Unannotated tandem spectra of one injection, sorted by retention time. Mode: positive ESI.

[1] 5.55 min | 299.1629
above 20% of base peak:
282.281 / 283.280
5-20%:
93.067 / 123.116 / 175.151 / 211.212 / 217.081 / 252.275 / 257.243 / 263.203 / 264.276 / 265.243 / 283.029 / 297.205
below 5%:
109.097 / 199.175 / 237.218 / 266.998

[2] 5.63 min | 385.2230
above 20% of base peak:
151.096 / 305.267 / 385.218
5-20%:
133.086 / 306.271
below 5%:
89.058 / 90.063 / 99.117 / 107.074 / 155.179 / 169.081 / 177.162 / 179.101 / 240.232 / 243.228 / 258.994 / 261.230 / 305.222 / 307.285 / 322.176 / 327.210

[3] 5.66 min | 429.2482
above 20% of base peak:
349.294 / 429.245
5-20%:
133.086 / 195.121 / 199.167 / 275.109 / 350.296 / 367.147
below 5%:
85.102 / 89.059 / 95.086 / 107.068 / 125.092 / 139.108 / 152.117 / 159.119 / 163.105 / 177.112 / 199.207 / 200.180 / 239.144 / 243.228 / 251.103 / 268.164 / 276.121 / 283.198 / 287.187 / 288.255 / 311.179 / 351.303 / 372.251 / 385.156 / 410.296 / 427.352

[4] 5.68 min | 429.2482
above 20% of base peak:
349.293 / 429.245
5-20%:
133.088 / 195.123 / 199.165 / 275.107 / 350.301 / 367.147
below 5%:
89.062 / 97.099 / 105.071 / 107.069 / 120.969 / 149.128 / 155.142 / 155.177 / 167.066 / 177.112 / 199.207 / 203.176 / 222.154 / 225.152 / 243.229 / 259.153 / 269.182 / 283.164 / 287.191 / 302.216 / 320.916 / 345.271 / 350.182 / 351.303 / 371.242 / 385.156 / 406.171 / 427.186

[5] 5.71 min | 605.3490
above 20% of base peak:
605.347
5-20%:
97.099 / 199.166 / 267.155 / 277.102 / 319.147 / 337.102 / 371.305 / 447.249 / 485.346 / 512.080 / 547.349 / 603.395
below 5%:
149.135 / 153.032 / 187.075 / 193.119 / 217.142 / 227.126 / 227.197 / 237.111 / 261.147 / 272.054 / 294.197 / 295.082 / 309.199 / 311.203 / 367.149 / 372.241 / 372.279 / 411.144 / 421.313 / 425.342 / 537.254 / 549.334 / 602.399

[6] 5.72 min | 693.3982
above 20% of base peak:
97.104 / 119.090 / 127.073 / 134.091 / 163.145 / 185.128 / 189.068 / 217.161 / 227.127 / 265.146 / 279.198 / 291.207 / 296.122 / 296.970 / 299.273 / 305.183 / 309.169 / 341.152 / 349.182 / 353.220 / 355.152 / 381.183 / 398.029 / 431.232 / 436.214 / 475.220 / 487.267 / 501.303 / 505.315 / 517.274 / 518.242 / 523.294 / 549.390 / 627.334 / 635.392 / 691.446

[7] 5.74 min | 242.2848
above 20% of base peak:
242.283
5-20%:
242.177 / 242.215
below 5%:
241.092

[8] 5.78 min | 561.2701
above 20% of base peak:
561.268
5-20%:
441.314
below 5%:
133.099 / 137.099 / 145.105 / 149.096 / 181.119 / 191.104 / 213.180 / 225.110 / 239.089 / 251.121 / 261.220 / 267.148 / 278.167 / 279.209 / 287.269 / 293.122 / 311.162 / 337.232 / 368.032 / 393.258 / 393.316 / 397.309 / 405.264 / 413.286 / 442.313 / 442.350 / 445.337 / 447.265 / 457.323 / 481.313 / 481.369 / 482.304 / 558.343 / 559.319

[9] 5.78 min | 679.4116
above 20% of base peak:
679.415
5-20%:
177.110 / 184.070 / 189.119 / 245.230 / 251.155 / 290.150 / 312.042 / 315.314 / 337.108 / 338.102 / 339.156 / 365.136 / 366.145 / 420.238 / 437.246 / 450.230 / 466.241 / 471.324 / 481.259 / 491.311 / 509.252 / 539.282 / 574.350 / 603.415 / 645.419 / 662.409 / 676.412 / 676.470 / 677.387
below 5%:
201.166 / 267.148 / 305.164 / 340.098 / 481.175 / 659.414

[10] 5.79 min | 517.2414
above 20% of base peak:
437.348 / 438.348 / 517.247
5-20%:
90.062 / 133.087 / 177.114 / 221.137 / 284.180 / 287.259 / 293.174 / 515.296
below 5%:
89.060 / 131.068 / 143.112 / 157.091 / 180.109 / 217.127 / 217.187 / 243.230 / 244.230 / 258.282 / 280.227 / 281.182 / 283.169 / 305.282 / 349.287 / 360.227 / 439.347 / 441.258 / 456.376 / 467.326 / 477.258 / 481.286 / 514.299 / 515.334 / 515.373

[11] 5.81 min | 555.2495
above 20% of base peak:
314.112 / 473.347 / 475.294 / 475.315 / 476.322 / 477.333 / 555.251
5-20%:
161.087 / 168.115 / 189.041 / 189.111 / 233.062 / 244.153 / 279.166 / 295.222 / 296.288 / 309.177 / 318.195 / 339.154 / 339.241 / 341.248 / 345.233 / 355.056 / 374.240 / 375.176 / 399.218 / 400.348 / 403.317 / 438.306 / 535.345 / 537.345 / 538.300 / 544.340 / 552.358 / 553.351 / 553.407

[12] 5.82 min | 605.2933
above 20% of base peak:
605.293
5-20%:
485.345
below 5%:
133.083 / 221.073 / 239.085 / 265.097 / 283.116 / 287.260 / 327.199 / 331.165 / 486.347 / 525.338 / 525.401 / 526.399 / 603.411

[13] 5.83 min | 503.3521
above 20% of base peak:
503.352
5-20%:
87.041 / 133.086 / 153.096 / 164.150 / 165.099 / 177.091 / 180.112 / 204.142 / 207.138 / 227.200 / 253.193 / 270.052 / 283.214 / 298.218 / 309.204 / 315.197 / 318.721 / 321.262 / 359.210 / 365.266 / 387.256 / 388.246 / 395.090 / 401.256 / 421.354 / 427.276 / 434.147 / 437.303 / 457.364 / 459.270 / 461.355 / 483.270 / 483.416 / 501.283 / 501.318

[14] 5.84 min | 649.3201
above 20% of base peak:
649.320
5-20%:
297.238 / 529.367 / 530.378 / 569.427 / 570.432
below 5%:
111.050 / 118.085 / 133.086 / 169.017 / 171.062 / 177.110 / 184.073 / 206.122 / 221.138 / 225.162 / 243.147 / 245.132 / 259.164 / 274.994 / 287.212 / 293.210 / 317.137 / 333.285 / 337.103 / 365.131 / 411.173 / 415.256 / 481.380 / 503.322 / 547.380 / 548.388 / 571.430 / 646.390 / 647.341 / 647.387

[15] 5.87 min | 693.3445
above 20% of base peak:
93.072 / 161.097 / 177.108 / 276.173 / 279.197 / 337.101 / 359.178 / 360.193 / 399.183 / 401.170 / 437.309 / 573.400 / 613.445 / 690.346 / 691.471 / 693.346
5-20%:
206.957 / 209.156 / 211.128 / 228.137 / 236.184 / 262.146 / 263.193 / 280.203 / 297.183 / 315.050 / 317.161 / 369.185 / 400.181 / 409.349 / 523.327 / 615.473 / 658.488 / 691.352 / 691.378 / 691.431

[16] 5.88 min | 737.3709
above 20% of base peak:
381.169 / 657.478 / 737.377
5-20%:
124.092 / 151.117 / 165.051 / 247.137 / 265.138 / 278.152 / 285.159 / 316.959 / 327.208 / 347.184 / 349.221 / 359.185 / 362.239 / 381.236 / 399.179 / 399.269 / 400.178 / 400.266 / 401.174 / 411.142 / 417.196 / 421.298 / 426.133 / 534.300 / 617.433 / 618.427 / 625.466 / 635.437 / 636.432 / 658.494 / 659.494 / 734.519 / 735.421

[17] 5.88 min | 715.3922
above 20% of base peak:
381.164 / 635.431 / 636.436
5-20%:
85.068 / 133.089 / 142.104 / 174.135 / 207.082 / 227.201 / 236.121 / 241.953 / 254.142 / 259.128 / 264.106 / 281.249 / 297.239 / 298.239 / 359.189 / 377.207 / 378.197 / 382.167 / 397.262 / 399.174 / 401.302 / 435.234 / 517.319 / 633.412 / 637.433 / 649.400 / 652.458 / 712.396
below 5%:
123.078 / 177.116 / 360.221 / 422.293 / 680.429

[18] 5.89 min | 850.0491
above 20% of base peak:
807.995 / 850.039
5-20%:
206.956 / 563.961 / 583.975 / 675.985 / 695.991 / 767.518 / 768.510 / 808.992
below 5%:
131.072 / 192.141 / 195.003 / 236.961 / 248.921 / 299.929 / 317.182 / 341.265 / 348.973 / 431.950 / 452.934 / 466.317 / 471.960 / 480.337 / 483.266 / 534.345 / 592.013 / 635.977 / 646.278 / 655.981 / 685.397 / 769.509 / 790.001 / 810.008 / 811.009 / 846.500

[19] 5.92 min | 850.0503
above 20% of base peak:
808.001 / 850.052
5-20%:
675.982 / 676.997 / 809.012
below 5%:
155.111 / 165.087 / 175.111 / 175.987 / 228.913 / 236.964 / 244.928 / 249.175 / 257.147 / 263.090 / 276.973 / 282.283 / 288.001 / 299.930 / 317.942 / 319.922 / 328.970 / 341.270 / 368.981 / 410.954 / 421.222 / 431.283 / 453.157 / 454.261 / 497.221 / 585.963 / 636.974 / 644.213 / 767.515 / 768.518 / 809.993

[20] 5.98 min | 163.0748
above 20% of base peak:
105.037 / 163.074
5-20%:
106.040

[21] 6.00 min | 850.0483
above 20% of base peak:
808.004 / 808.997 / 850.049
5-20%:
89.064 / 236.968 / 299.932 / 386.292 / 543.958 / 675.984 / 695.986
below 5%:
115.077 / 175.096 / 177.108 / 189.092 / 191.105 / 197.087 / 227.921 / 229.139 / 233.115 / 245.941 / 247.946 / 265.138 / 276.969 / 306.153 / 329.974 / 371.228 / 385.284 / 431.962 / 498.215 / 521.353 / 571.349 / 675.587 / 693.986 / 779.430 / 809.992 / 848.547

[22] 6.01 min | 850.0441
above 20% of base peak:
808.000 / 809.002 / 850.044
5-20%:
175.988 / 276.216 / 385.286 / 460.991 / 543.961 / 563.960 / 675.986
below 5%:
101.056 / 109.101 / 117.092 / 133.084 / 225.934 / 227.182 / 233.989 / 247.950 / 257.089 / 309.986 / 319.928 / 343.931 / 355.962 / 359.277 / 359.936 / 387.008 / 411.945 / 431.955 / 506.952 / 523.955 / 547.349 / 583.955 / 655.946 / 775.497 / 814.515 / 831.597

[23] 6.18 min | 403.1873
above 20% of base peak:
163.074
5-20%:
105.033 / 164.077 / 283.259
below 5%:
106.035 / 139.140 / 169.106 / 190.041 / 203.188 / 237.103 / 243.055 / 262.259 / 277.213 / 285.267 / 306.200 / 310.240 / 317.207 / 332.202 / 339.299 / 343.154 / 344.144 / 365.112 / 384.235 / 384.287 / 389.229 / 401.270 / 401.312

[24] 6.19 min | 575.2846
above 20% of base peak:
365.136 / 495.393 / 575.282
5-20%:
133.085 / 327.202 / 366.140 / 455.335 / 456.339 / 496.385
below 5%:
100.122 / 113.136 / 155.109 / 155.180 / 165.126 / 177.118 / 221.143 / 227.196 / 233.073 / 251.131 / 257.075 / 257.248 / 277.187 / 309.191 / 322.150 / 347.097 / 367.143 / 415.250 / 436.290 / 451.254 / 471.330 / 473.317 / 495.337 / 497.393 / 510.290 / 541.160 / 573.371

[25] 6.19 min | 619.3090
above 20% of base peak:
619.309
5-20%:
499.357
below 5%:
85.104 / 89.061 / 133.086 / 160.076 / 163.145 / 165.092 / 177.111 / 193.124 / 200.103 / 239.087 / 243.154 / 274.163 / 283.110 / 290.008 / 323.273 / 328.317 / 349.173 / 365.138 / 366.144 / 373.959 / 380.135 / 407.219 / 414.974 / 451.223 / 500.367 / 501.141 / 515.356 / 532.278 / 539.408 / 539.998 / 615.871 / 616.341 / 616.391 / 617.395

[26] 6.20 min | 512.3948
above 20% of base peak:
99.046 / 100.045 / 177.113 / 179.129 / 180.100 / 182.059 / 251.096 / 253.149 / 255.235 / 312.294 / 313.288 / 339.295 / 451.171 / 512.399
5-20%:
123.114 / 133.092 / 169.194 / 184.072 / 193.127 / 207.099 / 227.175 / 227.206 / 233.227 / 247.205 / 257.159 / 261.132 / 278.222 / 281.192 / 284.202 / 285.184 / 289.210 / 311.312 / 427.307 / 451.338 / 475.268 / 496.385

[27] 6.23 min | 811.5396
above 20% of base peak:
811.538
below 5%:
117.093 / 125.091 / 137.057 / 149.098 / 149.125 / 165.122 / 171.102 / 177.117 / 188.101 / 236.133 / 243.169 / 283.185 / 291.225 / 303.158 / 307.276 / 309.185 / 333.179 / 333.212 / 365.263 / 395.237 / 404.350 / 407.332 / 445.197 / 460.237 / 482.329 / 515.357 / 516.316 / 545.378 / 573.353 / 613.300 / 651.464 / 763.388 / 797.488 / 804.491 / 809.375

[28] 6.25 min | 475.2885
above 20% of base peak:
227.199 / 475.283
5-20%:
109.103 / 133.087 / 228.204 / 473.316 / 473.346
below 5%:
89.053 / 103.077 / 132.085 / 134.084 / 137.094 / 172.939 / 173.121 / 175.099 / 177.114 / 178.106 / 184.175 / 185.179 / 195.132 / 218.100 / 239.140 / 243.216 / 251.066 / 255.232 / 267.171 / 271.227 / 310.196 / 373.693 / 377.200 / 391.137 / 415.286 / 439.312 / 441.271 / 447.185 / 463.259

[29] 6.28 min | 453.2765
above 20% of base peak:
227.201 / 228.198
5-20%:
89.058 / 95.086 / 133.088 / 137.096 / 142.046 / 165.089 / 177.091 / 183.120 / 183.175 / 191.105 / 208.131 / 208.170 / 241.190 / 263.193 / 264.079 / 273.216 / 277.218 / 288.058 / 291.231 / 295.206 / 311.261 / 312.255 / 335.184 / 381.285 / 385.222 / 392.197 / 407.333 / 412.988 / 435.221 / 437.214 / 437.345 / 450.379 / 451.324 / 453.276

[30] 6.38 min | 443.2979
above 20% of base peak:
443.296
5-20%:
99.080 / 107.067 / 113.094 / 167.103 / 177.088 / 177.105 / 179.135 / 185.098 / 199.136 / 213.160 / 219.183 / 229.939 / 271.245 / 302.186 / 304.285 / 308.294 / 329.181 / 349.177 / 367.245 / 372.266 / 417.162 / 421.178 / 422.170 / 423.328 / 424.128 / 441.198 / 441.318
below 5%:
173.129 / 183.100 / 204.974 / 283.235 / 308.973 / 381.134 / 440.176 / 440.376

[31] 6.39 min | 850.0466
above 20% of base peak:
808.003 / 809.001 / 850.048
5-20%:
153.096 / 228.906 / 235.977 / 319.931 / 319.975 / 399.302 / 480.017 / 543.964 / 675.984 / 848.539
below 5%:
121.064 / 154.994 / 212.911 / 227.923 / 235.114 / 236.956 / 238.181 / 249.146 / 282.251 / 319.182 / 333.207 / 359.936 / 369.239 / 411.958 / 434.242 / 453.248 / 502.246 / 543.383 / 640.331 / 655.959 / 676.431 / 831.481 / 847.531

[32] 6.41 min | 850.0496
above 20% of base peak:
808.001 / 850.045
5-20%:
161.129 / 175.986 / 179.105 / 199.135 / 227.204 / 227.923 / 245.132 / 319.934 / 338.924 / 359.948 / 370.972 / 377.189 / 391.949 / 467.156 / 467.961 / 584.979 / 655.966 / 675.962 / 676.004 / 695.999 / 808.987 / 811.005 / 847.508
below 5%:
131.082 / 258.961 / 279.979 / 341.927 / 376.279 / 376.315 / 384.195 / 451.946 / 516.952 / 543.962 / 567.392

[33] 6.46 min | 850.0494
above 20% of base peak:
675.983 / 807.998 / 850.053
5-20%:
125.087 / 219.139 / 221.151 / 223.133 / 245.938 / 255.178 / 271.925 / 275.162 / 295.167 / 309.986 / 317.939 / 319.230 / 341.253 / 344.203 / 363.259 / 376.222 / 383.177 / 384.187 / 399.306 / 439.986 / 453.934 / 536.323 / 563.961 / 583.981 / 608.002 / 635.968 / 655.954 / 663.359 / 676.993 / 808.990 / 810.049 / 847.496 / 847.540

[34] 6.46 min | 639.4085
above 20% of base peak:
639.401
5-20%:
104.068 / 115.039 / 133.087 / 243.189 / 255.129 / 277.160 / 283.218 / 283.260 / 289.161 / 303.125 / 315.256 / 328.218 / 337.117 / 337.234 / 341.179 / 353.172 / 353.262 / 354.169 / 363.279 / 365.134 / 377.215 / 378.986 / 383.198 / 435.289 / 469.272 / 480.334 / 483.233 / 488.294 / 511.857 / 558.424 / 619.445 / 621.401 / 637.340 / 637.438 / 637.594

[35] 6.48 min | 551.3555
above 20% of base peak:
551.359
5-20%:
115.073 / 122.102 / 133.969 / 139.073 / 157.098 / 161.095 / 177.107 / 206.115 / 209.133 / 215.089 / 233.110 / 234.182 / 235.121 / 255.118 / 271.262 / 287.149 / 291.201 / 308.228 / 322.253 / 323.253 / 338.120 / 339.244 / 342.916 / 343.151 / 361.196 / 367.310 / 407.239 / 433.258 / 457.283 / 465.283 / 488.357 / 493.275 / 535.400 / 538.378 / 549.366

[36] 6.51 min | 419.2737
above 20% of base peak:
419.278
5-20%:
87.041 / 93.073 / 133.089 / 150.102 / 153.097 / 157.086 / 171.138 / 195.171 / 247.129 / 265.146 / 281.240 / 297.306 / 298.283 / 341.256 / 417.369
below 5%:
95.080 / 217.120 / 221.184 / 255.130 / 265.193 / 285.179 / 297.283 / 333.197 / 333.232 / 399.263 / 401.311 / 414.807 / 417.195 / 417.305

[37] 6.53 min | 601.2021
above 20% of base peak:
601.205
5-20%:
177.111 / 233.079 / 381.093 / 479.165
below 5%:
93.068 / 97.066 / 133.082 / 179.108 / 188.081 / 193.077 / 209.188 / 219.162 / 234.082 / 245.134 / 248.159 / 255.232 / 261.114 / 287.140 / 295.227 / 307.148 / 339.191 / 351.248 / 376.271 / 402.301 / 409.114 / 421.309 / 477.322 / 480.167 / 537.360 / 563.323 / 583.392 / 584.395 / 598.474 / 599.363 / 599.459

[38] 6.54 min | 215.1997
above 20% of base peak:
95.088 / 103.073 / 215.203
5-20%:
83.048 / 97.064 / 109.099 / 123.082 / 159.140 / 177.159 / 182.155 / 184.102 / 196.105

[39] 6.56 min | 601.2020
above 20% of base peak:
601.201
5-20%:
233.076 / 381.090 / 382.090 / 479.169
below 5%:
89.063 / 107.047 / 143.105 / 165.007 / 165.060 / 172.065 / 179.143 / 190.099 / 193.194 / 207.173 / 228.191 / 231.171 / 235.072 / 250.187 / 252.044 / 272.206 / 273.140 / 284.156 / 297.238 / 327.204 / 355.080 / 365.132 / 371.262 / 399.236 / 415.250 / 416.253 / 487.410 / 488.329 / 553.078 / 598.406 / 599.344

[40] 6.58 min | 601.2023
above 20% of base peak:
381.095 / 599.460 / 601.204
5-20%:
123.036 / 177.111 / 201.050 / 201.168 / 203.089 / 205.113 / 233.074 / 243.105 / 269.145 / 271.261 / 287.142 / 329.149 / 332.153 / 337.100 / 347.208 / 348.189 / 360.322 / 365.146 / 375.251 / 382.098 / 387.255 / 395.284 / 397.244 / 405.163 / 434.006 / 465.361 / 479.183 / 489.264 / 500.321 / 544.284 / 563.392 / 598.456 / 599.379

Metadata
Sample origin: Homo sapiens
Acquired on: maXis
Preparation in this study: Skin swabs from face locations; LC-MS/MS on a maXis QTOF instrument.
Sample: treatment: Colgate facial cleanser; material: facial skin swab; time: day 1, 8 hours after first use
Project: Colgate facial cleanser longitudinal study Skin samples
